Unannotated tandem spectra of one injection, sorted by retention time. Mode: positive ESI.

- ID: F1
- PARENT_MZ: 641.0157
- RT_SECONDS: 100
602.0162 <100>,
582.0302 <48>,
316.9488 <33>,
494.5112 <33>,
309.8817 <29>,
434.0901 <29>,
449.0170 <29>,
496.9740 <29>,
181.0156 <29>,
286.9448 <26>,
518.9874 <26>,
194.9732 <25>,
252.9355 <24>,
247.9341 <23>

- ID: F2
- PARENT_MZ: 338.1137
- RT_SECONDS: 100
338.1090 <100>,
130.0653 <25>,
132.0706 <17>,
250.0735 <14>,
334.0563 <14>,
335.1762 <14>,
167.9841 <13>,
331.2173 <13>,
272.9677 <12>,
286.9796 <12>,
147.0471 <11>,
297.0612 <11>,
276.9812 <10>,
259.0557 <9>

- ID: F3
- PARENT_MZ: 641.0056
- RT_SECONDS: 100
641.0049 <100>,
602.0247 <87>,
455.9835 <32>,
622.0373 <15>,
603.0091 <14>,
582.0364 <14>,
499.5541 <12>,
373.9655 <12>,
612.6492 <12>,
219.0544 <11>,
307.9936 <11>,
493.3947 <11>,
167.9325 <10>,
310.0669 <10>

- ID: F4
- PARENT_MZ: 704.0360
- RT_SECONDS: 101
644.0156 <100>,
645.0150 <19>,
602.0293 <6>,
393.9717 <6>,
622.0157 <6>,
601.9992 <5>,
582.0213 <4>,
411.0300 <4>,
246.1313 <4>,
342.9473 <4>,
645.2250 <4>,
685.9677 <4>,
314.0389 <4>,
282.0272 <4>

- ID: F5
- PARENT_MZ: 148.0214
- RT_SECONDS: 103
119.0456 <100>,
146.1441 <55>,
99.0441 <51>,
88.0199 <47>,
130.0906 <45>,
124.0168 <44>,
122.0166 <40>,
105.0157 <38>,
105.0304 <38>,
117.0899 <38>,
132.0045 <35>,
140.0272 <31>

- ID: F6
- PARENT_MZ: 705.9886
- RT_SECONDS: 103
644.0108 <100>,
705.9809 <28>,
602.0308 <14>,
622.0400 <10>,
412.9989 <7>,
645.0133 <7>,
643.9529 <7>,
342.1613 <6>,
256.9760 <6>,
643.7162 <5>,
111.0244 <5>,
457.8733 <5>,
641.9487 <5>,
430.9191 <5>

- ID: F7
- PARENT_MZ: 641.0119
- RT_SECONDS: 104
602.0189 <100>,
284.8969 <29>,
245.2322 <25>,
582.0007 <24>,
200.8945 <19>,
435.9782 <19>,
150.0631 <18>,
390.3301 <18>,
304.0557 <17>,
612.9695 <17>,
464.1300 <17>,
191.9730 <16>,
249.0870 <15>,
400.2608 <15>

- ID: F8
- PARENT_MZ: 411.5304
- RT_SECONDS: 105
409.2438 <100>,
215.1387 <41>,
312.1951 <32>,
126.0534 <11>,
313.1983 <10>,
209.0145 <9>,
254.9236 <9>,
169.1380 <9>,
402.9344 <8>,
195.1137 <7>,
224.9038 <7>,
312.0596 <7>,
171.0887 <7>,
336.9741 <7>

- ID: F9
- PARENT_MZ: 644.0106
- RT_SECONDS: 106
644.0108 <100>,
640.9993 <12>,
641.5035 <7>,
602.0087 <5>,
254.9300 <3>,
187.0555 <2>,
598.0047 <2>,
540.0201 <2>,
436.9692 <1>,
575.5023 <1>,
308.9403 <1>,
524.2589 <1>,
603.0201 <1>,
623.0012 <1>

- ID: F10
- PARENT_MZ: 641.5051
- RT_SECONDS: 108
602.0223 <100>,
641.5013 <59>,
206.9705 <35>,
477.9948 <29>,
511.9089 <25>,
315.1250 <24>,
594.9290 <24>,
281.9670 <23>,
582.0238 <23>,
519.0338 <23>,
166.0400 <22>,
200.9744 <22>,
286.9394 <21>,
630.8518 <21>

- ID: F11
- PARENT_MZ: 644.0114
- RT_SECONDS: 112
644.0104 <100>,
641.0037 <14>,
641.5123 <5>,
582.0055 <3>,
603.0145 <3>,
391.0684 <2>,
371.9691 <2>,
399.0001 <2>,
434.0397 <2>,
602.0084 <2>,
641.4706 <2>,
640.9439 <2>,
229.0775 <2>,
135.0260 <2>

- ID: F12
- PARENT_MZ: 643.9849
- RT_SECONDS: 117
641.0062 <100>,
602.0270 <25>,
641.5302 <22>,
622.0353 <19>,
638.0911 <18>,
595.9658 <17>,
303.0069 <16>,
630.1555 <16>,
393.9871 <15>,
580.6580 <15>,
582.0273 <15>,
603.0129 <15>,
348.9503 <13>,
483.1253 <13>

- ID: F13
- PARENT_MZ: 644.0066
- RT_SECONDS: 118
644.0082 <100>,
602.0213 <11>,
641.0051 <10>,
641.4993 <7>,
617.9651 <5>,
359.0323 <4>,
640.9564 <4>,
582.0151 <4>,
601.9631 <4>,
289.9451 <4>,
304.9471 <3>,
641.2267 <3>,
242.9240 <3>,
622.0433 <3>

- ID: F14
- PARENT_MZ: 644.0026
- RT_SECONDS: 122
602.0245 <100>,
641.0085 <36>,
641.5033 <33>,
412.0385 <16>,
562.0115 <16>,
209.1329 <15>,
258.9832 <15>,
354.8002 <15>,
603.0351 <15>,
597.9670 <14>,
632.1524 <13>,
186.0766 <13>,
409.2164 <13>,
414.9571 <13>

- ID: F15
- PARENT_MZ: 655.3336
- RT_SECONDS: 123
655.3296 <100>,
385.2105 <23>,
255.1483 <12>,
243.1000 <11>,
236.1161 <11>,
542.6747 <11>,
596.0370 <11>,
492.9724 <10>,
209.0899 <10>,
437.2131 <10>,
155.1193 <9>,
171.1489 <8>,
240.1673 <8>,
247.9326 <8>

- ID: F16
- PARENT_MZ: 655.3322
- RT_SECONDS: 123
655.3342 <100>,
385.2047 <10>,
651.0291 <8>,
204.0946 <8>,
316.1395 <7>,
523.5074 <7>,
171.1518 <7>,
473.8810 <6>,
638.3008 <6>,
546.3069 <6>,
583.6255 <6>,
280.0530 <6>,
345.8047 <6>,
519.6051 <6>

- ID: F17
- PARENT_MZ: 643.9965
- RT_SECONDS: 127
641.0065 <100>,
602.0174 <79>,
455.9830 <21>,
603.0209 <20>,
641.2454 <18>,
299.0377 <18>,
373.9590 <15>,
291.9549 <15>,
641.5036 <14>,
354.1168 <13>,
416.2997 <13>,
322.1810 <13>,
480.6793 <13>,
491.2108 <13>

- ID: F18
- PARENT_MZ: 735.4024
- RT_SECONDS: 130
735.4072 <100>,
371.1899 <53>,
169.0971 <26>,
141.1048 <15>,
266.1519 <15>,
664.3791 <14>,
195.1122 <14>,
274.1459 <14>,
372.1954 <14>,
622.0142 <10>,
236.0366 <10>,
347.1469 <9>,
512.9469 <9>,
371.2448 <9>

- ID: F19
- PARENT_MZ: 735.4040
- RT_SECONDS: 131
735.4062 <100>,
371.1911 <77>,
274.1419 <33>,
365.2233 <15>,
463.2716 <11>,
169.1301 <11>,
195.1132 <11>,
167.1178 <11>,
196.1205 <10>,
337.2189 <10>,
141.0989 <10>,
555.9918 <9>,
266.1507 <8>,
314.1825 <8>

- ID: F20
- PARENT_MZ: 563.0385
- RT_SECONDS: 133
293.0161 <100>,
295.0146 <25>,
294.0135 <16>,
311.0264 <15>,
271.0273 <11>,
428.7057 <7>,
363.0139 <6>,
250.0207 <6>,
371.9003 <6>,
161.0089 <5>,
317.6695 <5>,
537.9631 <5>,
147.0743 <5>,
160.8709 <5>

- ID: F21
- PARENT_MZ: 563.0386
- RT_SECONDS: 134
293.0137 <100>,
311.0203 <15>,
295.0110 <12>,
294.0159 <8>,
271.0371 <6>,
156.0117 <6>,
294.9788 <5>,
496.1350 <5>,
294.0467 <4>,
464.9263 <4>,
296.0029 <4>,
292.9648 <4>,
473.5650 <4>,
177.0530 <3>

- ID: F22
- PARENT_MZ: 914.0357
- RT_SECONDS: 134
293.0143 <100>,
644.0077 <11>,
294.0107 <11>,
454.6716 <8>,
436.2092 <7>,
529.1081 <7>,
670.4422 <7>,
671.2667 <7>,
624.6868 <7>,
311.0163 <6>,
375.1379 <6>,
808.4831 <6>,
457.8301 <6>,
506.9794 <6>

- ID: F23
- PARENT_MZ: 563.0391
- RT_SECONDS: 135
293.0135 <100>,
294.0167 <19>,
295.0086 <12>,
91.0493 <10>,
271.0414 <10>,
205.0854 <7>,
479.9910 <7>,
140.0170 <6>,
522.9910 <6>,
539.9993 <6>,
555.6368 <6>,
147.0735 <6>,
226.0424 <6>,
186.0882 <6>

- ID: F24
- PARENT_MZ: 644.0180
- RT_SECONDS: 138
644.0130 <100>,
641.0035 <14>,
602.0125 <6>,
489.4769 <5>,
300.1434 <4>,
434.0388 <4>,
523.9955 <4>,
292.9332 <4>,
531.9256 <4>,
538.2231 <4>,
455.0166 <3>,
641.5263 <3>,
439.6878 <3>,
457.9723 <3>

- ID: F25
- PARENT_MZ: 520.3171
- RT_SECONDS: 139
520.3133 <100>,
310.1780 <42>,
213.1260 <24>,
407.2371 <14>,
311.1767 <13>,
195.1147 <12>,
126.0594 <10>,
211.1459 <10>,
440.1273 <10>,
492.4920 <10>,
279.0466 <10>,
183.1427 <9>,
439.9974 <8>,
167.1185 <7>

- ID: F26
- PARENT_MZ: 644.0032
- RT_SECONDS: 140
644.0112 <100>,
641.0029 <13>,
602.0191 <12>,
375.0876 <3>,
622.0228 <3>,
601.9528 <3>,
341.0289 <3>,
617.9741 <3>,
419.2149 <3>,
230.2149 <3>,
311.9671 <3>,
603.0114 <3>,
436.0947 <2>,
455.9390 <2>

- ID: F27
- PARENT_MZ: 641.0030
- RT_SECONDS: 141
602.0208 <100>,
641.0050 <42>,
582.0151 <22>,
393.9716 <20>,
617.9660 <18>,
144.0876 <18>,
348.1394 <18>,
379.1234 <17>,
203.0556 <17>,
133.9726 <16>,
168.9347 <16>,
638.9561 <16>,
518.2610 <16>,
603.0317 <16>

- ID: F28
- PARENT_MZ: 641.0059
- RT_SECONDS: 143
641.0026 <100>,
602.0129 <47>,
617.9608 <33>,
428.1407 <31>,
212.9111 <30>,
603.0055 <30>,
275.3053 <29>,
582.0304 <29>,
122.0615 <29>,
559.9337 <29>,
443.8281 <26>,
531.0300 <26>,
622.0369 <25>,
242.2641 <24>

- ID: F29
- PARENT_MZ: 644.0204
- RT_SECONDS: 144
644.0127 <100>,
641.0113 <17>,
602.0245 <11>,
603.0234 <6>,
640.9672 <4>,
641.5231 <4>,
641.4954 <4>,
119.0839 <3>,
216.1299 <3>,
581.9918 <3>,
537.6302 <3>,
574.4178 <3>,
230.1114 <3>,
246.9765 <3>

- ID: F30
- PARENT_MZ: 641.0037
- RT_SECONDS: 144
640.9983 <100>,
602.0244 <83>,
622.0284 <29>,
599.9499 <28>,
582.0060 <26>,
390.8618 <25>,
518.0173 <24>,
323.0762 <23>,
503.9805 <21>,
603.0233 <21>,
393.9935 <21>,
184.0711 <20>,
286.0922 <19>,
248.9411 <18>

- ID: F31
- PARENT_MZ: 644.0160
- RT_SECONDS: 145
644.0081 <100>,
641.0099 <19>,
641.4990 <7>,
602.0311 <6>,
335.1236 <2>,
603.0262 <2>,
338.9532 <2>,
622.0164 <2>,
81.0347 <2>,
254.9269 <2>,
642.0026 <2>,
435.1139 <1>,
641.2075 <1>,
339.2243 <1>

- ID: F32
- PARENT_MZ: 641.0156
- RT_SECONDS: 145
602.0265 <100>,
455.9922 <39>,
544.5605 <37>,
540.0068 <32>,
463.7320 <32>,
147.0450 <27>,
267.0476 <27>,
501.9898 <26>,
544.6242 <24>,
218.0509 <23>,
591.6765 <23>,
638.2994 <23>,
270.0921 <22>,
601.8253 <22>

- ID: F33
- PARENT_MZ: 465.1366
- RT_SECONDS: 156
465.1336 <100>,
303.0927 <19>,
203.0532 <18>,
358.2117 <15>,
462.2276 <14>,
147.0462 <12>,
219.0400 <11>,
158.0508 <11>,
208.9699 <11>,
224.0201 <10>,
84.0789 <10>,
160.0007 <10>,
217.0046 <10>,
424.5063 <10>

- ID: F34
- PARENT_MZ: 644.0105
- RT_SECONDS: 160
644.0093 <100>,
602.0217 <18>,
641.0033 <13>,
641.5004 <8>,
642.2853 <4>,
375.1033 <3>,
594.4500 <3>,
356.6749 <3>,
401.9844 <3>,
498.2418 <3>,
165.0362 <3>,
130.0670 <3>,
295.8973 <3>,
316.9963 <3>

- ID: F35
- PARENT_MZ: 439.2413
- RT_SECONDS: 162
147.0431 <100>,
292.2018 <71>,
204.1009 <44>,
275.1760 <41>,
439.2425 <23>,
293.2016 <19>,
221.1294 <19>,
280.8354 <15>,
300.9048 <13>,
203.1068 <12>,
323.0892 <11>,
328.1050 <11>,
399.0592 <11>,
400.4906 <10>

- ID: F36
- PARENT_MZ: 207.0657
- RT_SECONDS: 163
207.0629 <100>,
175.0383 <44>,
143.9972 <16>,
157.0402 <13>,
189.1079 <12>,
147.0389 <9>,
204.0487 <9>,
130.0632 <8>,
147.9898 <8>,
84.9585 <8>,
136.0778 <7>,
178.0526 <7>,
175.0637 <7>,
118.0621 <7>

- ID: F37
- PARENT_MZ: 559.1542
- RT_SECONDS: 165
162.0546 <100>,
190.0486 <78>,
334.0932 <42>,
559.1475 <28>,
208.0574 <27>,
316.0817 <17>,
352.1017 <15>,
243.1005 <10>,
257.1373 <10>,
205.0085 <9>,
413.8378 <9>,
503.5081 <9>,
117.0497 <8>,
285.0486 <8>

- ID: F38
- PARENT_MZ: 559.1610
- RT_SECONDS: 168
162.0536 <100>,
208.0583 <63>,
190.0478 <39>,
352.1006 <30>,
334.0910 <24>,
209.0670 <18>,
97.0802 <13>,
168.0643 <13>,
489.5582 <12>,
209.0383 <11>,
162.0142 <11>,
414.1392 <11>,
178.0596 <10>,
303.1730 <10>

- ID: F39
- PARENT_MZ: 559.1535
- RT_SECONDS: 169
162.0562 <100>,
190.0517 <31>,
352.1037 <27>,
334.0884 <14>,
353.1077 <12>,
208.0591 <12>,
210.0572 <11>,
559.1492 <11>,
334.0622 <11>,
144.0428 <9>,
134.0570 <8>,
145.0304 <8>,
474.0776 <7>,
554.0267 <7>

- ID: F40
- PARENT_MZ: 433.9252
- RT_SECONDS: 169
147.0435 <100>,
204.1014 <37>,
292.2003 <29>,
119.0478 <20>,
275.1757 <9>,
221.1289 <9>,
203.1152 <8>,
321.1869 <6>,
156.0766 <6>,
175.1230 <5>,
289.9518 <5>,
274.1903 <4>,
237.0314 <4>,
432.2700 <4>

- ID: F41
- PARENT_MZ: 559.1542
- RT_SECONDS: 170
162.0541 <100>,
208.0605 <64>,
190.0483 <44>,
559.1613 <23>,
334.0907 <23>,
352.1057 <16>,
229.1578 <15>,
556.1486 <12>,
353.0906 <11>,
127.0400 <10>,
335.0922 <10>,
433.9070 <10>,
212.1127 <9>,
497.0451 <9>

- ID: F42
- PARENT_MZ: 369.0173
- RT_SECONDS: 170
327.9963 <100>,
367.0376 <68>,
251.1220 <62>,
217.0788 <57>,
322.2188 <56>,
175.0435 <53>,
297.9980 <53>,
179.0136 <50>,
351.0493 <50>,
109.0955 <49>,
287.9443 <47>,
302.1632 <47>,
338.9992 <47>,
350.8730 <47>

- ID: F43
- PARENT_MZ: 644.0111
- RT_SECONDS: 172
644.0126 <100>,
641.0056 <19>,
602.0307 <11>,
613.2946 <4>,
554.7578 <3>,
117.0807 <3>,
641.5026 <3>,
107.0509 <3>,
295.0855 <3>,
575.0059 <3>,
641.4425 <2>,
544.4572 <2>,
185.9516 <2>,
587.3135 <2>

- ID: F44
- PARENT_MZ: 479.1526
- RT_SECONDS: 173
479.1573 <100>,
203.0574 <13>,
149.0448 <13>,
364.2436 <10>,
443.4908 <10>,
186.9922 <9>,
284.0931 <9>,
241.1562 <8>,
281.0870 <8>,
302.9179 <8>,
305.1536 <8>,
404.8761 <8>,
464.9185 <8>,
91.0549 <8>

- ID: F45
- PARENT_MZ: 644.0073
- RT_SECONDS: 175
644.0103 <100>,
640.9942 <17>,
641.0384 <6>,
602.0093 <6>,
353.9562 <4>,
270.1162 <4>,
529.9075 <4>,
354.7427 <3>,
502.1236 <3>,
195.1270 <3>,
313.1988 <3>,
438.1236 <3>,
208.0637 <3>,
474.2294 <3>

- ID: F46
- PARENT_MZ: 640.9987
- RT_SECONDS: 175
641.0071 <100>,
602.0206 <83>,
213.1269 <21>,
162.0464 <16>,
575.1203 <14>,
361.1735 <14>,
502.9997 <14>,
459.0999 <13>,
467.1434 <13>,
323.1214 <12>,
244.1627 <12>,
403.0746 <12>,
517.1441 <12>,
118.0853 <11>

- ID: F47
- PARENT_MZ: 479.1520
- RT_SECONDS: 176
479.1475 <100>,
302.1035 <66>,
256.1047 <28>,
303.1060 <27>,
255.0977 <21>,
228.1014 <13>,
338.1718 <13>,
156.0781 <13>,
337.1008 <10>,
110.0713 <10>,
203.0496 <9>,
136.0718 <9>,
187.0364 <9>,
304.0211 <9>

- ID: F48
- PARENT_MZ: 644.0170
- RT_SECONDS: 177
644.0115 <100>,
641.0013 <18>,
602.0223 <11>,
602.2253 <4>,
562.0124 <4>,
622.1534 <3>,
433.0407 <3>,
553.9904 <3>,
207.1105 <3>,
294.1845 <3>,
601.9731 <3>,
637.9998 <3>,
603.0283 <3>,
361.2573 <3>

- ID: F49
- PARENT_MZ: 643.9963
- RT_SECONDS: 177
641.0048 <100>,
602.0206 <71>,
603.0219 <27>,
517.9976 <24>,
311.2911 <22>,
641.4838 <21>,
642.2827 <20>,
181.0915 <18>,
243.9879 <18>,
343.9028 <18>,
359.1523 <17>,
399.0023 <17>,
289.1004 <16>,
640.9209 <16>

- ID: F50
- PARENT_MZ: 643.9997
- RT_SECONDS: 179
640.9989 <100>,
641.5080 <29>,
642.0045 <17>,
602.0132 <15>,
642.2553 <14>,
473.1051 <12>,
496.0305 <11>,
544.2339 <11>,
392.1271 <10>,
641.1276 <10>,
536.2454 <9>,
248.1415 <9>,
353.0068 <9>,
468.5537 <9>

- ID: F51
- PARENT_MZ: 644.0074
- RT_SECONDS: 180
644.0103 <100>,
641.0053 <20>,
602.0264 <11>,
642.0176 <4>,
641.4987 <3>,
603.0310 <3>,
239.0406 <3>,
206.9772 <3>,
246.9264 <3>,
435.0396 <3>,
206.1273 <3>,
546.7248 <3>,
640.9349 <3>,
394.8550 <2>

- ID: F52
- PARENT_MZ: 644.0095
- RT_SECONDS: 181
644.0128 <100>,
641.0076 <21>,
602.0175 <10>,
209.1119 <8>,
641.5206 <7>,
337.0978 <7>,
117.0393 <6>,
569.0308 <6>,
250.0947 <6>,
521.0312 <6>,
316.1107 <5>,
361.0206 <5>,
599.9696 <5>,
308.7142 <5>

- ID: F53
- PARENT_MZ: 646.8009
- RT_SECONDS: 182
644.0107 <100>,
645.0073 <26>,
646.8068 <22>,
434.9058 <7>,
406.9254 <7>,
643.7626 <7>,
613.0836 <6>,
535.7538 <6>,
310.1772 <6>,
139.0693 <5>,
364.1660 <5>,
485.9842 <5>,
616.0971 <5>,
126.0570 <5>

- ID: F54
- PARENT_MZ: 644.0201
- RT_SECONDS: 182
640.9907 <100>,
602.0107 <71>,
641.5133 <50>,
557.4955 <30>,
501.9793 <24>,
586.9724 <24>,
595.5859 <24>,
522.0053 <23>,
355.2179 <22>,
563.9055 <22>,
202.0860 <22>,
296.2995 <22>,
528.5654 <22>,
561.1317 <22>

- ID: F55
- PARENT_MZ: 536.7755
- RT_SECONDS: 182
527.7632 <100>,
528.2652 <57>,
528.7923 <19>,
97.0258 <17>,
112.0744 <16>,
461.9504 <14>,
489.1356 <12>,
415.3506 <12>,
280.9483 <11>,
511.2345 <11>,
468.4720 <10>,
471.1787 <10>,
479.1494 <10>,
181.1302 <10>

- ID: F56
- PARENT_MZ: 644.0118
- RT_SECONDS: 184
644.0127 <100>,
641.0045 <15>,
602.0296 <5>,
641.5027 <4>,
601.9850 <4>,
603.0161 <3>,
373.9767 <3>,
622.0269 <3>,
556.2657 <2>,
540.1639 <2>,
641.9022 <2>,
538.0043 <2>,
308.9872 <2>,
626.0279 <2>

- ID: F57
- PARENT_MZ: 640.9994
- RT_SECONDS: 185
641.0009 <100>,
602.0265 <38>,
344.7965 <14>,
594.0992 <14>,
601.9720 <14>,
582.0146 <13>,
270.0097 <13>,
259.0279 <13>,
635.3588 <12>,
215.9190 <12>,
562.0250 <12>,
637.5997 <12>,
245.9697 <11>,
427.0276 <11>

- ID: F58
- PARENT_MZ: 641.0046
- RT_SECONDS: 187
641.0004 <100>,
602.0200 <31>,
543.1561 <21>,
279.0441 <14>,
540.0187 <14>,
518.0087 <13>,
639.3979 <13>,
206.9666 <12>,
627.3239 <11>,
185.1570 <11>,
307.9185 <10>,
582.0270 <10>,
606.3713 <10>,
553.1295 <9>

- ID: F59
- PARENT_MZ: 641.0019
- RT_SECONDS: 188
641.0080 <100>,
602.0175 <26>,
556.0074 <22>,
452.8839 <19>,
400.1564 <18>,
319.0885 <17>,
212.9111 <17>,
452.1261 <16>,
357.9821 <14>,
538.0202 <14>,
328.2101 <14>,
411.8101 <14>,
458.3898 <14>,
270.9152 <13>

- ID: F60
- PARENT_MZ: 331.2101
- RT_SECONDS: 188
331.2089 <100>,
149.0573 <20>,
329.1961 <20>,
161.0571 <7>,
328.8273 <7>,
212.0515 <6>,
312.0930 <6>,
297.6803 <6>,
165.0721 <5>,
226.0705 <5>,
311.0403 <5>,
105.0338 <5>,
193.1634 <5>,
244.0849 <5>

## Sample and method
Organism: Homo sapiens
Acquired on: impact
Run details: clinical group: healthy; time: day 0; material: feces; extract: ethanol-water (9:1); method: C18 reverse phase, ESI positive, Maxis Impact HD
Data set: Malawi Legume Study
